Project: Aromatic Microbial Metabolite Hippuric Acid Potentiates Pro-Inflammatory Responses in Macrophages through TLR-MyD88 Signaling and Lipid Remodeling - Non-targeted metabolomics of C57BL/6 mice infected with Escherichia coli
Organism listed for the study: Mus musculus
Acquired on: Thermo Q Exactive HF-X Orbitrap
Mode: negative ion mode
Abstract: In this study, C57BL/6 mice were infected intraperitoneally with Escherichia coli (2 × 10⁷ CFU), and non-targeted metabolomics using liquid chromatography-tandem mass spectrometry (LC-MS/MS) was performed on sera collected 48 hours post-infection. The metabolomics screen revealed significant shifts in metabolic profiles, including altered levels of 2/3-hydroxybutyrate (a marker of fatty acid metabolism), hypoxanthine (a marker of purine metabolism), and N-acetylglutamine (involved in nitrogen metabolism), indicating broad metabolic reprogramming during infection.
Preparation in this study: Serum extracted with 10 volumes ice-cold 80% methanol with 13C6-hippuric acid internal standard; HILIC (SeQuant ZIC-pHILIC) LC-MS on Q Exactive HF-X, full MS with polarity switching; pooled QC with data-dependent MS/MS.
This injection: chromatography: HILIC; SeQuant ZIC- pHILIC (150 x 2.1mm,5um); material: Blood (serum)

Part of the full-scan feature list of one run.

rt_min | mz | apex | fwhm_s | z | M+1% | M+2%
9.95 | 78.959 | 3.6e6 | 3 | - | - | -
9.95 | 84.009 | 2.4e6 | 38 | - | - | -
9.95 | 274.872 | 1.3e6 | 5 | - | - | -
9.95 | 96.960 | 9.1e5 | 6 | - | - | -
9.95 | 352.850 | 3.2e5 | 5 | - | - | -
9.95 | 338.887 | 3.0e5 | 5 | - | - | -
9.95 | 175.946 | 2.8e5 | 5 | - | - | -
9.95 | 345.008 | 2.5e5 | 5 | - | - | -
9.95 | 294.916 | 2.2e5 | 5 | - | - | -
9.95 | 278.921 | 1.8e5 | 8 | - | - | -
9.95 | 133.014 | 1.5e5 | 8 | - | - | -
9.95 | 156.936 | 1.5e5 | 5 | - | - | -
9.95 | 200.943 | 1.1e5 | 7 | - | - | -
9.97 | 115.076 | 5.5e6 | 11 | - | - | -
9.97 | 93.035 | 5.3e6 | 28 | - | - | -
9.97 | 314.880 | 2.9e6 | 3 | - | - | -
9.97 | 236.903 | 2.4e6 | 5 | - | - | -
9.97 | 394.846 | 1.5e6 | 3 | - | - | -
9.97 | 93.001 | 8.9e5 | 36 | - | - | -
9.97 | 296.869 | 6.2e5 | 5 | - | - | -
9.97 | 314.890 | 5.2e5 | 6 | - | - | -
9.97 | 356.862 | 4.7e5 | 5 | - | - | -
9.97 | 352.890 | 4.2e5 | 7 | - | - | -
9.97 | 272.924 | 2.7e5 | 5 | - | - | -
9.97 | 376.836 | 2.4e5 | 7 | - | - | -
9.97 | 178.952 | 2.2e5 | 5 | - | - | -
9.97 | 438.854 | 9.5e4 | 6 | - | - | -
9.99 | 143.108 | 5.6e6 | 7 | - | - | -
9.99 | 334.880 | 5.5e6 | 5 | - | - | -
9.99 | 174.957 | 5.1e6 | 36 | - | - | -
9.99 | 87.045 | 4.2e6 | 33 | - | - | -
9.99 | 129.092 | 2.7e6 | 10 | - | - | -
9.99 | 474.813 | 6.0e5 | 5 | - | - | -
9.99 | 432.857 | 4.3e5 | 5 | - | - | -
9.99 | 458.853 | 1.3e5 | 5 | - | - | -
9.99 | 232.903 | 1.2e5 | 7 | - | - | -
10.00 | 121.029 | 5.0e6 | 27 | - | - | -
10.00 | 554.780 | 6.6e5 | 6 | - | - | -
10.00 | 652.757 | 6.1e5 | 7 | - | - | -
10.02 | 612.805 | 1.6e5 | 12 | - | - | -
10.04 | 415.845 | 8.3e5 | 17 | - | - | -
10.04 | 194.970 | 2.9e5 | 11 | - | - | -
10.04 | 96.953 | 1.5e5 | 19 | - | - | -
10.04 | 535.787 | 1.2e5 | 6 | - | - | -
10.06 | 157.123 | 5.6e6 | 6 | - | - | -
10.06 | 143.108 | 5.5e6 | 23 | - | - | -
10.06 | 116.072 | 2.0e5 | 15 | - | - | -
10.06 | 194.156 | 1.6e5 | 10 | - | - | -
10.06 | 251.165 | 1.6e5 | 14 | - | - | -
10.06 | 103.714 | 1.4e5 | 16 | - | - | -
10.06 | 108.022 | 1.4e5 | 14 | - | - | -
10.08 | 158.925 | 3.0e6 | 10 | - | - | -
10.08 | 488.878 | 1.7e6 | 12 | - | - | -
10.08 | 398.886 | 9.8e5 | 12 | - | - | -
10.08 | 634.746 | 6.9e5 | 14 | 1 | 30 | -
10.08 | 416.843 | 5.1e5 | 18 | - | - | -
10.08 | 416.850 | 5.0e5 | 18 | - | - | -
10.08 | 97.248 | 3.8e5 | 10 | - | - | -
10.08 | 96.692 | 3.4e5 | 9 | - | - | -
10.08 | 202.932 | 3.4e5 | 9 | - | - | -
10.08 | 782.810 | 3.3e5 | 6 | - | - | -
10.08 | 397.890 | 3.0e5 | 7 | - | - | -
10.08 | 73.232 | 2.7e5 | 15 | - | - | -
10.08 | 73.232 | 2.4e5 | 14 | - | - | -
10.08 | 514.819 | 2.2e5 | 14 | - | - | -
10.08 | 195.741 | 1.6e5 | 8 | - | - | -
10.08 | 618.786 | 1.6e5 | 12 | - | - | -
10.08 | 611.800 | 1.5e5 | 19 | - | - | -
10.08 | 304.257 | 1.2e5 | 10 | - | - | -
10.10 | 316.869 | 1.4e6 | 17 | - | - | -
10.10 | 586.855 | 7.0e5 | 11 | - | - | -
10.10 | 496.863 | 3.3e5 | 11 | - | - | -
10.10 | 684.832 | 3.0e5 | 10 | - | - | -
10.10 | 392.905 | 1.7e5 | 12 | - | - | -
10.10 | 103.713 | 1.6e5 | 19 | - | - | -
10.10 | 94.030 | 1.3e5 | 45 | - | - | -
10.10 | 132.946 | 1.1e5 | 11 | - | - | -
10.10 | 143.106 | 1.0e5 | 16 | - | - | -
10.12 | 390.901 | 5.3e6 | 16 | - | - | -
10.12 | 294.928 | 7.1e5 | 14 | - | - | -
10.12 | 298.858 | 5.5e5 | 16 | - | - | -
10.12 | 176.931 | 2.8e5 | 8 | - | - | -
10.12 | 194.955 | 2.7e5 | 7 | - | - | -
10.12 | 140.976 | 1.7e5 | 11 | - | - | -
10.12 | 170.900 | 1.4e5 | 19 | - | - | -
10.14 | 129.092 | 2.7e6 | 19 | - | - | -
10.14 | 513.822 | 5.1e5 | 17 | - | - | -
10.14 | 732.724 | 4.2e5 | 14 | - | - | -
10.14 | 514.828 | 2.8e5 | 16 | - | - | -
10.14 | 538.820 | 2.1e5 | 18 | - | - | -
10.14 | 468.888 | 1.8e5 | 20 | - | - | -
10.14 | 183.139 | 1.1e5 | 16 | - | - | -
10.15 | 115.076 | 5.7e6 | 21 | - | - | -
10.15 | 610.800 | 2.4e6 | 18 | - | - | -
10.15 | 590.810 | 1.5e5 | 19 | - | - | -
10.15 | 293.928 | 1.4e5 | 11 | - | - | -
10.15 | 194.996 | 9.9e4 | 10 | - | - | -
10.15 | 127.040 | 9.4e4 | 11 | - | - | -
10.15 | 193.108 | 9.2e4 | 10 | - | - | -
10.17 | 87.045 | 3.9e6 | 15 | - | - | -
